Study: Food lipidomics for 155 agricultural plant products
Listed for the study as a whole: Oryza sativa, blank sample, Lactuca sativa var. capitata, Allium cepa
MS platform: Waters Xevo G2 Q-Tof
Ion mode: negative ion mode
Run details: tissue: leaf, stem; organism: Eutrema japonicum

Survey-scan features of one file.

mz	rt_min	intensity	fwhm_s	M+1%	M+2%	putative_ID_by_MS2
581.524	4.68	4.7e3	4	-	-
826.548	4.68	8.4e2	3	-	-
671.461	4.68	2.4e3	24	-	-
582.527	4.69	2.2e3	4	-	-
827.575	4.69	7.7e2	5	-	-
828.583	4.70	7.5e2	4	-	-
1576.219	4.73	1.2e3	4	90	-
867.594	4.73	7.5e2	9	47	-
774.600	4.74	2.5e4	6	53	15
951.508	4.74	9.5e3	4	77	53
800.613	4.74	4.5e3	7	53	-
1550.202	4.74	3.6e3	4	112	64
874.529	4.74	1.8e3	6	78	41
872.570	4.74	7.7e2	5	-	-
994.684	4.76	1.8e3	6	61	-
840.573	4.76	1.8e3	8	58	-
873.560	4.76	7.5e2	5	-	-
779.556	4.78	1.1e3	6	76	23
768.553	4.80	3.2e3	6	50	14
814.639	4.80	1.7e3	7	-	-
860.644	4.81	3.1e3	6	43	-
850.620	4.81	1.2e3	5	-	-
886.660	4.83	2.8e4	6	58	18	C49H92NO12-
840.654	4.83	1.6e4	6	58	17
903.650	4.83	1.2e4	6	54	18
876.633	4.83	8.4e3	7	60	41
1000.637	4.83	5.8e3	6	72	19
939.626	4.83	9.3e2	7	-	-
1511.109	4.83	8.1e2	7	-	-
997.525	4.83	7.7e2	6	62	-
925.675	4.86	1.6e3	7	60	-
954.655	4.86	1.1e3	7	-	-
939.636	4.86	8.0e2	9	-	-
1020.499	4.86	7.6e2	8	-	-
900.683	4.86	7.4e2	5	44	-
471.384	4.88	1.2e4	5	33	8
758.605	4.92	7.1e2	4	61	-
672.464	4.92	8.0e2	3	-	-
935.511	4.95	8.7e2	3	64	-
698.485	4.95	8.1e2	6	-	-
888.541	4.95	8.4e2	4	-	-
856.597	4.95	7.6e2	4	-	-
788.616	4.96	8.5e3	5	49	14
793.574	5.00	2.1e3	6	-	-
697.479	5.00	1.8e3	11	-	-
996.706	5.00	1.6e3	6	-	-
767.555	5.01	1.9e3	6	61	-
950.671	5.01	7.6e2	3	-	-
461.399	5.01	8.9e2	2	-	-
997.706	5.01	7.3e2	5	64	-
694.451	5.03	9.3e2	11	-	-
970.511	5.03	7.2e2	2	68	-
917.666	5.05	2.7e3	5	-	-
902.675	5.05	8.0e2	2	-	-
808.584	5.05	4.3e3	6	62	-
854.664	5.05	2.3e3	4	55	-
890.648	5.06	2.8e3	5	65	58
893.641	5.06	7.3e2	4	-	-
953.524	5.06	2.1e3	6	75	-
1014.649	5.06	1.5e3	4	49	-
770.567	5.06	8.3e2	2	-	-
900.673	5.06	4.6e3	5	63	20
918.669	5.06	1.5e3	4	-	-
874.656	5.06	9.0e2	2	-	-
893.652	5.06	7.5e2	4	-	-
954.523	5.07	1.6e3	4	-	-
810.591	5.07	8.3e2	4	-	-
970.524	5.08	7.1e2	8	-	-
692.435	5.09	1.6e3	9	-	-
697.475	5.09	1.6e3	8	-	-
158.975	5.10	1.2e3	8	-	-
955.539	5.10	7.6e2	2	-	-
671.459	5.11	1.3e3	7	-	-
176.841	5.12	9.6e2	3	-	-
1040.664	5.12	9.2e2	2	-	-
1023.672	5.13	2.2e3	4	-	-
180.840	5.13	7.5e2	7	-	-
1025.679	5.13	7.2e2	4	34	-
100.933	5.14	1.4e3	36	-	-
533.456	5.14	1.3e3	5	-	-
969.518	5.14	8.8e2	13	-	-
1024.679	5.14	1.7e3	4	-	-
870.662	5.14	1.7e3	5	54	29
180.837	5.14	1.3e3	2	-	-
609.555	5.15	3.8e3	4	40	-
868.603	5.16	9.2e2	6	59	-
626.546	5.16	8.0e2	3	-	-
802.629	5.18	1.1e4	4	48	17
973.710	5.18	1.1e3	5	28	-
972.693	5.18	1.5e3	4	-	-
698.590	5.18	9.6e2	4	57	-
741.595	5.20	3.1e3	6	49	14
838.583	5.20	2.3e3	4	-	-
714.573	5.20	2.1e3	4	73	-
724.606	5.22	5.6e3	5	56	12
678.605	5.22	3.6e3	4	56	-
178.842	5.22	2.4e3	10	-	-
1571.127	5.22	1.9e3	4	108	-
176.843	5.22	1.4e3	12	-	-
978.541	5.22	9.5e2	4	55	-
840.579	5.22	9.0e2	5	-	-
395.388	5.22	9.0e2	8	-	-
678.598	5.23	3.4e3	7	60	-
999.551	5.23	1.2e3	9	-	-
928.496	5.23	1.1e3	9	67	-
927.496	5.23	9.1e2	6	-	-
1288.934	5.23	8.3e2	4	-	-
937.529	5.24	1.7e5	6	72	42
951.542	5.24	5.1e3	6	72	37
937.731	5.24	2.4e3	5	-	-
954.524	5.26	4.3e3	9	74	42
1051.511	5.26	3.6e3	8	99	69
976.547	5.26	2.3e3	9	73	37
822.601	5.27	3.5e3	8	57	16
987.558	5.27	1.3e3	6	-	-
180.841	5.27	1.2e3	13	-	-
1005.533	5.27	8.4e2	6	-	-
888.680	5.29	3.3e3	6	49	19
914.691	5.29	1.3e3	6	45	-
1003.564	5.29	8.6e2	10	-	-
796.589	5.31	1.5e3	6	-	-
842.675	5.31	1.3e3	7	-	-
878.650	5.32	1.1e3	6	-	-
906.661	5.33	7.3e2	4	-	-
810.596	5.33	7.3e2	5	-	-
1003.701	5.34	2.6e3	5	78	23
669.451	5.37	3.3e3	43	-	-
696.472	5.37	1.3e3	5	-	-
795.584	5.37	9.8e2	3	-	-
499.416	5.38	5.2e3	4	34	7
696.465	5.38	1.8e3	8	-	-
879.636	5.38	7.4e2	2	-	-
697.481	5.39	1.3e3	5	-	-
695.465	5.40	2.7e3	28	-	-
691.433	5.41	3.1e3	11	53	-
816.650	5.41	1.6e3	6	42	16
670.453	5.42	1.7e3	12	-	-
682.597	5.42	1.1e3	4	60	-
712.614	5.43	8.6e2	3	-	-
693.446	5.43	1.8e3	9	-	-
699.585	5.43	1.1e3	4	45	-
672.470	5.44	8.1e2	2	-	-
728.594	5.45	1.3e3	4	-	-
796.592	5.45	1.2e3	4	-	-
824.606	5.45	7.6e2	2	-	-
708.613	5.45	5.3e3	4	48	17
822.589	5.45	1.8e3	2	39	-
795.590	5.45	1.5e3	6	-	-
729.601	5.45	1.1e3	4	-	-
725.603	5.46	2.5e3	5	55	-
692.621	5.46	9.4e2	2	-	-
730.599	5.46	8.3e2	5	23	-
755.612	5.46	1.7e3	4	40	21
974.718	5.46	8.2e2	5	-	-
738.622	5.47	2.1e3	3	41	14
725.610	5.47	1.7e3	3	-	-
698.586	5.47	1.3e3	4	-	-
1051.708	5.48	1.1e4	5	73	30
867.638	5.50	3.2e3	6	59	-
1041.682	5.50	1.8e3	5	75	45
1068.705	5.50	1.8e3	5	75	27
810.601	5.50	8.1e2	6	36	-
1068.696	5.51	1.4e3	4	97	-
867.632	5.53	2.8e3	6	67	17
902.685	5.53	1.7e3	6	37	-
836.621	5.53	1.7e3	7	60	20
903.703	5.53	9.8e2	7	-	-
489.431	5.54	4.3e4	5	40	8	C32H57O3-
649.411	5.54	7.2e2	4	-	-
824.617	5.55	3.6e3	6	34	11
552.430	5.56	1.8e3	5	31	-
798.601	5.56	9.9e2	6	-	-
937.531	5.57	6.5e3	6	74	39
531.440	5.57	1.6e3	6	32	-
180.840	5.62	8.7e2	19	-	-
692.433	5.62	1.2e3	4	-	-
671.462	5.63	1.2e3	10	-	-
158.976	5.64	1.5e3	7	-	-
158.974	5.64	9.4e2	3	-	-
727.618	5.64	8.4e2	1	-	-
830.655	5.64	7.2e2	2	-	-
1096.596	5.65	9.9e2	3	-	-
871.624	5.66	1.3e3	5	46	-
898.632	5.66	9.7e2	3	82	-
697.471	5.66	1.0e3	3	-	-
1097.610	5.66	9.6e2	4	-	-
881.650	5.67	7.8e3	5	58	22
716.596	5.69	2.3e3	4	47	46
722.628	5.70	2.1e3	4	-	-
696.612	5.70	7.5e2	3	43	-
726.624	5.70	3.4e3	5	56	15
680.619	5.70	2.7e3	4	45	-
840.602	5.70	1.8e3	5	60	-
898.647	5.70	8.4e2	5	-	-
769.628	5.70	7.3e2	4	-	-
178.842	5.71	2.0e3	65	-	-
739.628	5.71	8.8e2	4	-	-
743.615	5.72	3.4e3	6	41	-
723.633	5.72	1.1e3	3	-	-
718.588	5.72	1.0e3	2	-	-
